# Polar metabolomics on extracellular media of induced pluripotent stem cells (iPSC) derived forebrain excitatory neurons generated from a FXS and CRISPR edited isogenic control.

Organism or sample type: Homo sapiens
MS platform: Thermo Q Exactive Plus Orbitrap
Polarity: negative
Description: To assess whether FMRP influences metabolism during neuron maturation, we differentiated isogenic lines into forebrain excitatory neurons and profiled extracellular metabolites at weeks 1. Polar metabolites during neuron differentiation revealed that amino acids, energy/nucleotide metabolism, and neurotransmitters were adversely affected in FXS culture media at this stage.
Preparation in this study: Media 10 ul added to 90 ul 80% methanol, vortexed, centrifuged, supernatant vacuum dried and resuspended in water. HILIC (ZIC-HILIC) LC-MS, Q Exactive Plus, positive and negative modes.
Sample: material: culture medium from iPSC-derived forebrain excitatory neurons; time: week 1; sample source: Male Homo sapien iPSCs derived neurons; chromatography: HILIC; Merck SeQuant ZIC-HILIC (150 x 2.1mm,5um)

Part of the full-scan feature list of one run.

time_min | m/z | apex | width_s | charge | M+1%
6.81 | 152.001 | 3.6e5 | 23 | - | -
6.83 | 114.051 | 7.9e5 | 9 | - | -
6.83 | 169.097 | 4.4e5 | 36 | - | -
6.86 | 94.979 | 3.2e6 | 57 | - | -
6.86 | 134.046 | 6.0e5 | 62 | 1 | 8
6.88 | 114.055 | 1.0e8 | 14 | 1 | 0
6.88 | 115.058 | 5.7e6 | 14 | 1 | 8
6.88 | 237.124 | 8.8e5 | 47 | 1 | 14
6.88 | 204.089 | 3.6e5 | 119 | - | -
6.91 | 202.048 | 5.1e5 | 21 | - | -
6.91 | 82.028 | 4.9e5 | 10 | - | -
6.93 | 89.023 | 1.4e6 | 31 | - | -
6.93 | 114.051 | 6.8e5 | 7 | - | -
6.93 | 115.052 | 4.0e5 | 13 | - | -
6.93 | 265.044 | 3.9e5 | 11 | 1 | 12
6.95 | 180.066 | 1.2e7 | 14 | 1 | 10
6.95 | 383.123 | 1.2e6 | 10 | - | -
6.95 | 93.033 | 5.6e5 | 71 | - | -
6.95 | 186.086 | 4.3e5 | 14 | - | -
6.98 | 91.029 | 9.2e5 | 42 | 1 | 5
6.98 | 82.040 | 4.2e5 | 53 | - | -
6.98 | 419.155 | 5.6e5 | 11 | 1 | 20
7.00 | 216.099 | 2.1e7 | 16 | 1 | 9
7.00 | 107.035 | 3.3e6 | 42 | - | -
7.00 | 198.088 | 4.3e5 | 16 | 1 | 10
7.00 | 112.039 | 3.6e5 | 101 | - | -
7.02 | 301.077 | 7.9e5 | 16 | 1 | 9
7.02 | 170.996 | 5.2e5 | 27 | - | -
7.02 | 455.188 | 4.1e5 | 11 | - | -
7.05 | 82.028 | 4.2e5 | 74 | - | -
7.07 | 83.024 | 9.1e5 | 74 | - | -
7.14 | 136.051 | 3.7e5 | 7 | - | -
7.17 | 118.040 | 5.8e5 | 38 | 1 | 6
7.24 | 94.979 | 2.2e6 | 26 | - | -
7.26 | 135.029 | 2.2e6 | 13 | 1 | 5
7.26 | 166.053 | 8.3e5 | 17 | - | -
7.34 | 148.051 | 4.6e5 | 7 | - | -
7.41 | 237.091 | 8.5e5 | 3 | 1 | 8
7.53 | 135.029 | 1.4e6 | 9 | 1 | 5
7.53 | 80.915 | 7.0e5 | 16 | - | -
7.53 | 78.918 | 6.1e5 | 16 | - | -
7.53 | 165.040 | 4.1e5 | 10 | - | -
7.53 | 293.176 | 3.3e5 | 23 | 1 | 19
7.58 | 208.934 | 1.8e6 | 17 | - | -
7.58 | 163.839 | 1.6e6 | 20 | - | -
7.58 | 165.836 | 1.5e6 | 20 | - | -
7.58 | 210.931 | 6.4e5 | 17 | - | -
7.60 | 96.969 | 1.4e6 | 9 | - | -
7.60 | 378.152 | 9.9e5 | 10 | 1 | 15
7.61 | 292.104 | 8.9e6 | 10 | 1 | 13
7.63 | 286.912 | 8.0e5 | 13 | - | -
7.65 | 130.888 | 3.3e6 | 10 | 1 | 11
7.65 | 164.839 | 1.5e6 | 14 | - | -
7.65 | 166.834 | 7.2e5 | 14 | - | -
7.65 | 80.964 | 4.8e5 | 56 | - | -
7.67 | 128.891 | 2.9e6 | 10 | 1 | 11
7.67 | 107.035 | 2.4e6 | 4 | - | -
7.67 | 162.842 | 1.7e6 | 14 | - | -
7.67 | 92.927 | 1.7e6 | 13 | - | -
7.67 | 89.023 | 1.3e6 | 46 | - | -
7.67 | 94.924 | 1.1e6 | 14 | - | -
7.67 | 232.925 | 9.6e5 | 13 | - | -
7.67 | 126.935 | 5.0e5 | 32 | - | -
7.67 | 146.866 | 4.5e5 | 12 | - | -
7.67 | 144.869 | 4.4e5 | 10 | - | -
7.67 | 288.909 | 3.5e5 | 14 | - | -
7.70 | 106.040 | 5.5e6 | 25 | - | -
7.70 | 96.969 | 1.6e6 | 10 | - | -
7.70 | 285.046 | 1.0e6 | 12 | 1 | 6
7.70 | 98.966 | 6.7e5 | 17 | - | -
7.70 | 148.051 | 6.4e5 | 46 | 1 | 9
7.70 | 136.051 | 5.3e5 | 48 | - | -
7.70 | 167.833 | 5.0e5 | 20 | - | -
7.70 | 132.867 | 3.1e5 | 32 | - | -
7.72 | 207.068 | 4.8e5 | 13 | 1 | 9
7.72 | 379.115 | 4.5e5 | 9 | 1 | 20
7.73 | 280.104 | 7.8e6 | 12 | 1 | 11
7.73 | 236.114 | 3.2e5 | 10 | 1 | 13
7.75 | 217.048 | 1.8e7 | 13 | 1 | 7
7.75 | 181.071 | 3.3e6 | 14 | 1 | 7
7.75 | 160.061 | 2.7e6 | 13 | 1 | 5
7.75 | 128.034 | 6.6e5 | 20 | 1 | 6
7.75 | 142.050 | 4.8e5 | 27 | - | -
7.75 | 250.093 | 4.1e5 | 10 | - | -
7.75 | 236.077 | 4.0e5 | 12 | 1 | 10
7.79 | 134.894 | 5.2e5 | 29 | - | -
7.79 | 197.807 | 4.0e5 | 27 | - | -
7.79 | 134.046 | 3.8e5 | 13 | - | -
7.89 | 215.032 | 1.0e7 | 16 | 1 | 6
7.91 | 107.035 | 3.3e6 | 14 | - | -
7.91 | 132.056 | 1.6e6 | 69 | - | -
7.91 | 176.009 | 5.1e5 | 12 | - | -
7.91 | 120.055 | 5.0e5 | 10 | - | -
7.94 | 74.023 | 3.3e6 | 7 | - | -
7.94 | 130.040 | 6.2e5 | 24 | - | -
7.94 | 300.130 | 5.0e5 | 9 | 1 | 11
7.96 | 118.050 | 4.9e7 | 7 | 1 | 5
7.96 | 72.008 | 5.9e5 | 7 | - | -
7.99 | 259.091 | 2.4e6 | 11 | 1 | 9
7.99 | 306.100 | 5.7e5 | 12 | - | -
7.99 | 298.115 | 7.3e6 | 13 | 1 | 12
8.01 | 130.050 | 7.4e5 | 6 | - | -
8.01 | 203.028 | 3.2e5 | 13 | - | -
8.03 | 165.040 | 9.4e5 | 14 | 1 | 7
8.03 | 290.088 | 4.1e5 | 13 | 1 | 11
8.06 | 107.035 | 2.9e6 | 10 | - | -
8.06 | 105.045 | 4.6e5 | 29 | - | -
8.06 | 136.051 | 4.5e5 | 7 | - | -
8.08 | 295.103 | 4.3e5 | 10 | 1 | 9
8.13 | 130.050 | 2.5e6 | 13 | 1 | 4
8.13 | 310.115 | 5.8e5 | 10 | 1 | 16
8.16 | 237.091 | 3.8e5 | 23 | 1 | 8
8.18 | 88.039 | 4.0e6 | 9 | 1 | 3
8.18 | 101.023 | 4.2e5 | 20 | - | -
8.20 | 179.055 | 7.6e5 | 23 | 1 | 7
8.20 | 136.051 | 4.2e5 | 12 | - | -
8.20 | 334.126 | 3.6e5 | 13 | - | -
8.20 | 176.043 | 3.1e5 | 12 | - | -
8.21 | 331.114 | 4.2e5 | 13 | 1 | 13
8.23 | 154.061 | 1.8e7 | 23 | 1 | 7
8.23 | 367.105 | 2.7e6 | 18 | 1 | 13
8.25 | 161.045 | 9.0e5 | 24 | 1 | 6
8.25 | 366.109 | 6.8e5 | 18 | - | -
8.25 | 307.115 | 5.6e5 | 12 | 1 | 13
8.25 | 71.012 | 3.9e5 | 9 | - | -
8.25 | 93.045 | 3.7e5 | 24 | - | -
8.25 | 134.046 | 3.2e5 | 13 | - | -
8.27 | 76.969 | 5.5e5 | 37 | - | -
8.30 | 94.979 | 2.4e6 | 20 | - | -
8.30 | 89.023 | 1.5e6 | 26 | 1 | 4
8.30 | 322.114 | 7.9e5 | 14 | 1 | 12
8.32 | 128.034 | 1.6e6 | 9 | - | -
8.32 | 325.125 | 9.6e5 | 10 | 1 | 12
8.35 | 145.061 | 1.8e7 | 14 | 1 | 5
8.35 | 113.023 | 9.2e5 | 26 | - | -
8.35 | 167.043 | 4.0e5 | 20 | - | -
8.37 | 193.035 | 8.7e6 | 14 | 1 | 7
8.37 | 94.979 | 2.3e6 | 29 | - | -
8.37 | 127.050 | 1.7e6 | 14 | 1 | 6
8.37 | 313.113 | 1.2e6 | 12 | 1 | 11
8.37 | 124.006 | 1.1e6 | 14 | 1 | 2
8.37 | 80.964 | 4.3e5 | 55 | - | -
8.39 | 175.024 | 3.5e5 | 16 | - | -
8.42 | 128.034 | 1.8e6 | 6 | 1 | 6
8.47 | 266.088 | 9.5e5 | 14 | 1 | 10
8.47 | 146.045 | 3.8e5 | 16 | - | -
8.49 | 487.179 | 2.3e6 | 12 | 1 | 20
8.49 | 131.045 | 9.4e5 | 17 | 1 | 4
8.49 | 132.056 | 7.7e5 | 6 | - | -
8.54 | 473.163 | 6.3e5 | 11 | 1 | 18
8.54 | 341.109 | 2.6e6 | 13 | 1 | 14
8.56 | 496.179 | 1.6e6 | 14 | 1 | 21
8.59 | 132.056 | 8.6e5 | 6 | - | -
8.59 | 404.105 | 5.9e5 | 13 | 1 | 17
8.66 | 104.034 | 3.0e6 | 6 | - | -
8.68 | 136.051 | 5.2e5 | 6 | - | -
8.68 | 134.046 | 3.3e5 | 20 | - | -
8.71 | 104.034 | 8.4e6 | 4 | - | -
8.71 | 446.152 | 1.0e6 | 13 | 1 | 17
8.73 | 107.035 | 2.7e6 | 36 | - | -
8.73 | 148.051 | 5.6e5 | 26 | 1 | 8
8.73 | 120.056 | 4.2e5 | 36 | - | -
8.73 | 92.024 | 4.1e5 | 54 | - | -
8.76 | 105.037 | 4.0e5 | 7 | - | -
8.81 | 231.060 | 2.2e6 | 14 | 1 | 8
8.81 | 281.087 | 1.2e6 | 16 | - | -
8.83 | 104.034 | 1.3e7 | 7 | - | -
8.83 | 174.040 | 2.4e6 | 7 | 1 | 7
8.83 | 74.023 | 2.0e6 | 16 | 1 | 2
8.83 | 118.040 | 5.6e5 | 48 | - | -
8.83 | 151.062 | 5.4e5 | 13 | - | -
8.83 | 189.012 | 4.5e5 | 16 | - | -
8.90 | 76.969 | 5.6e5 | 22 | - | -
8.92 | 132.056 | 9.4e5 | 6 | - | -
8.97 | 106.040 | 3.7e6 | 17 | - | -
9.00 | 132.056 | 1.1e6 | 7 | - | -
9.00 | 89.023 | 8.2e5 | 12 | - | -
9.00 | 126.935 | 3.3e5 | 15 | - | -
9.02 | 136.043 | 3.4e5 | 13 | - | -
9.05 | 94.979 | 2.5e6 | 128 | - | -
9.14 | 172.957 | 4.0e5 | 31 | - | -
9.14 | 90.970 | 3.2e5 | 15 | - | -
9.17 | 118.040 | 6.3e5 | 17 | 1 | 7
9.17 | 122.035 | 6.3e5 | 19 | - | -
9.17 | 133.051 | 5.4e5 | 59 | - | -
9.17 | 134.046 | 3.3e5 | 41 | - | -
9.17 | 93.008 | 3.2e5 | 6 | - | -
9.22 | 294.083 | 1.2e6 | 12 | 1 | 12
9.22 | 76.969 | 5.7e5 | 9 | - | -
9.24 | 112.039 | 5.9e5 | 10 | - | -
9.24 | 74.023 | 3.3e5 | 9 | - | -
9.26 | 117.018 | 3.5e5 | 13 | - | -
9.29 | 132.056 | 9.5e5 | 10 | - | -
9.29 | 118.040 | 4.6e5 | 10 | - | -
9.34 | 112.039 | 5.8e5 | 7 | - | -
9.36 | 76.969 | 5.6e5 | 9 | - | -
9.46 | 103.002 | 4.0e5 | 7 | - | -
9.46 | 101.023 | 3.4e5 | 10 | - | -
9.48 | 132.056 | 6.7e5 | 4 | - | -
9.51 | 76.969 | 5.0e5 | 4 | - | -
